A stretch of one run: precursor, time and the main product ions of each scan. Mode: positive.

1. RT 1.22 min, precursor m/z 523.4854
```
- 226.0219 864
- 242.7409 1000
- 268.0536 534
- 296.1779 391
- 299.1470 582
- 299.9973 428
- 352.0222 487
- 373.9906 774
- 462.0868 400
- 504.6155 658
```

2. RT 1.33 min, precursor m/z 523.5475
```
- 207.0533 435
- 267.1470 346
- 286.0712 458
- 325.2097 334
- 462.7405 366
- 463.3358 557
- 477.1518 1000
- 493.3649 267
- 504.9118 283
- 521.6786 359
```

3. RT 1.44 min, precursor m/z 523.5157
```
- 225.2054 317
- 283.1499 149
- 284.1154 171
- 286.9590 234
- 299.1388 1000
- 300.1468 455
- 314.2707 121
- 371.9586 223
- 502.6526 494
- 504.5212 174
```

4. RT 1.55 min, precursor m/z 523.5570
```
- 151.0531 471
- 206.9902 209
- 227.0839 309
- 294.1464 213
- 299.0530 362
- 338.9620 1000
- 339.1239 566
- 418.7721 302
- 464.2098 134
- 518.7406 385
```

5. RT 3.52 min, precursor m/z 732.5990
```
- 384.0848 55
- 406.1934 47
- 546.8342 64
- 696.4196 74
- 697.3629 66
- 712.8029 48
- 714.2889 1000
- 714.5137 115
- 715.3286 514
- 716.2067 55
```

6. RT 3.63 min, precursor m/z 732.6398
```
- 414.8967 629
- 501.4282 759
- 584.4594 473
- 585.1782 465
- 651.9908 706
- 687.9109 866
- 696.8076 580
- 714.3034 594
- 715.1368 1000
- 715.3743 713
```

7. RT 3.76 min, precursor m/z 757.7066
```
- 336.8301 37
- 397.9618 33
- 411.9238 54
- 469.9064 222
- 485.9753 92
- 486.9764 42
- 487.8884 1000
- 488.0841 102
- 488.3668 30
- 488.8909 71
```

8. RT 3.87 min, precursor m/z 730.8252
```
- 518.8674 78
- 519.9532 223
- 520.8582 132
- 521.9250 1000
- 601.8594 66
- 602.4576 133
- 602.7762 128
- 603.0570 50
- 603.2406 58
- 684.0145 58
```

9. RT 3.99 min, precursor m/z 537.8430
```
- 250.9161 756
- 269.0256 1000
- 289.0528 272
- 311.9062 905
- 312.3345 315
- 327.9135 448
- 346.2360 606
- 429.8353 361
- 518.9886 321
- 519.9033 399
```

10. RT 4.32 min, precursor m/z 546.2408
```
- 322.9192 31
- 443.8780 30
- 444.9119 46
- 483.9214 57
- 501.9418 628
- 502.9410 129
- 527.9703 1000
- 528.9457 362
- 529.9856 34
```

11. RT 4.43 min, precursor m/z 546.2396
```
- 276.9826 273
- 322.8498 339
- 337.0070 338
- 342.0850 205
- 447.6858 203
- 501.9922 314
- 510.9766 213
- 528.0026 1000
- 528.9518 750
- 544.1792 192
```

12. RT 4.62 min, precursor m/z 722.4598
```
- 368.9282 193
- 380.0865 177
- 414.1786 799
- 415.0818 235
- 476.7728 186
- 576.2113 1000
- 576.3880 247
- 577.2094 888
- 577.3579 408
- 663.2717 269
```

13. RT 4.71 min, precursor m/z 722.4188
```
- 342.8038 465
- 452.8586 1000
- 464.9908 372
- 511.8872 425
- 576.2076 735
- 578.4326 426
- 582.2432 348
- 635.0534 500
- 660.9963 400
- 663.8979 322
```

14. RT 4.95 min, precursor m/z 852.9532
```
- 398.1570 272
- 399.1955 112
- 560.2944 41
- 706.4307 1000
- 707.4009 667
- 708.3773 227
- 709.3491 37
- 850.5662 31
```

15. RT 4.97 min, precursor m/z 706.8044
```
- 380.1717 81
- 398.1725 417
- 399.1370 136
- 560.2712 1000
- 560.4958 120
- 561.2731 445
- 562.2644 83
```

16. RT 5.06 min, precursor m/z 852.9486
```
- 380.1410 39
- 398.1808 279
- 399.1410 114
- 560.2388 34
- 561.2726 35
- 706.4137 1000
- 706.6750 38
- 707.3660 771
- 707.5618 60
- 708.4144 180
```

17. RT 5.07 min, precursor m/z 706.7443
```
- 380.1255 63
- 398.1177 356
- 399.1098 113
- 560.2488 1000
- 561.2513 413
- 562.2845 85
```

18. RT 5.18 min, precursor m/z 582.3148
```
- 265.7950 1000
- 355.8205 383
- 368.1155 673
- 405.1156 570
- 461.8398 538
- 493.9983 450
- 518.8035 399
- 538.1083 518
- 547.3035 900
- 563.9460 547
```

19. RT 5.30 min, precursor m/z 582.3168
```
- 257.9281 367
- 331.9904 434
- 332.9031 1000
- 341.9596 454
- 372.3042 388
- 435.0537 383
- 538.9547 573
- 563.5532 436
- 564.0431 353
- 565.0392 617
```

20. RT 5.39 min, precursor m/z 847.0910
```
- 336.7546 52
- 349.8589 54
- 447.0009 59
- 493.9855 52
- 581.0039 82
- 581.9916 1000
- 582.9468 558
- 583.9307 148
- 673.2755 54
- 827.6101 56
```

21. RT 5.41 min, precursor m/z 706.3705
```
- 398.1059 430
- 422.9261 277
- 440.8434 243
- 560.2277 1000
- 561.3566 343
- 562.2012 666
- 629.9424 299
- 687.3425 272
- 688.9685 264
- 702.7106 244
```

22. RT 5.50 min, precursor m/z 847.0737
```
- 394.3658 549
- 435.2763 555
- 591.2080 678
- 697.1158 599
- 762.5904 832
- 790.4906 488
- 812.1162 489
- 827.1177 974
- 827.9304 1000
- 831.0708 880
```

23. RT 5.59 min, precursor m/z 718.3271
```
- 647.9421 90
- 673.9190 1000
- 674.8928 463
- 675.9067 165
- 689.9366 509
- 690.9552 232
- 691.9222 78
- 699.9559 141
- 700.9448 173
- 701.9923 73
```

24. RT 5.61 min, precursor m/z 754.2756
```
- 663.9656 91
- 689.9315 119
- 699.9689 111
- 707.9464 125
- 717.9782 404
- 718.9720 165
- 719.9798 75
- 735.9553 1000
- 736.9575 459
- 737.9738 114
```

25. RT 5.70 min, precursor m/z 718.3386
```
- 428.2126 74
- 432.8969 116
- 611.9282 88
- 673.9469 1000
- 674.8679 337
- 675.8507 142
- 678.6204 75
- 689.9149 287
- 690.8516 115
- 691.9612 217
```

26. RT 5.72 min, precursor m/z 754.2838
```
- 645.9586 128
- 647.9776 143
- 690.0009 158
- 699.8418 197
- 707.9021 154
- 708.9134 147
- 717.9852 316
- 718.9042 267
- 735.9616 1000
- 736.9330 713
```

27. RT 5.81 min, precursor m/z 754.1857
```
- 558.6749 205
- 558.9347 321
- 559.8463 1000
- 560.6779 140
- 560.9636 407
- 675.0963 167
- 718.1603 191
- 734.9543 253
- 736.0064 148
- 737.0899 142
```

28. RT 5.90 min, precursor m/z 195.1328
```
- 119.0208 261
- 121.0201 271
- 122.9906 846
- 134.9906 861
- 140.9278 592
- 149.0530 407
- 177.0535 1000
```

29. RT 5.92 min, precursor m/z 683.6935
```
- 489.9455 1000
- 490.9243 137
- 565.3679 57
- 565.7069 107
- 566.0833 63
- 567.0824 38
```

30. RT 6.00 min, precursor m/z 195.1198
```
- 107.9833 365
- 117.0217 552
- 119.0826 319
- 123.0204 1000
- 135.0217 884
- 144.9592 318
- 148.8839 744
- 153.0152 757
- 163.1453 257
- 167.1782 346
```

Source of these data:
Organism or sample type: Fungi
Instrument: amaZon X
Study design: Crude extracts of many fungal strains isolated from plant root endosphere were profiled by UPLC-ESI-MS/MS for chemotaxonomy. Each run is a different strain in pure culture.
Preparation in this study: Crude extracts of fungal strains in pure culture analysed by UPLC-ESI-MS/MS on an amaZon X ion trap.
Method: UPLC-ESI-MS/MS, amaZon X
Material: crude extract of pure fungal culture
Setting: root endosphere isolate
Project: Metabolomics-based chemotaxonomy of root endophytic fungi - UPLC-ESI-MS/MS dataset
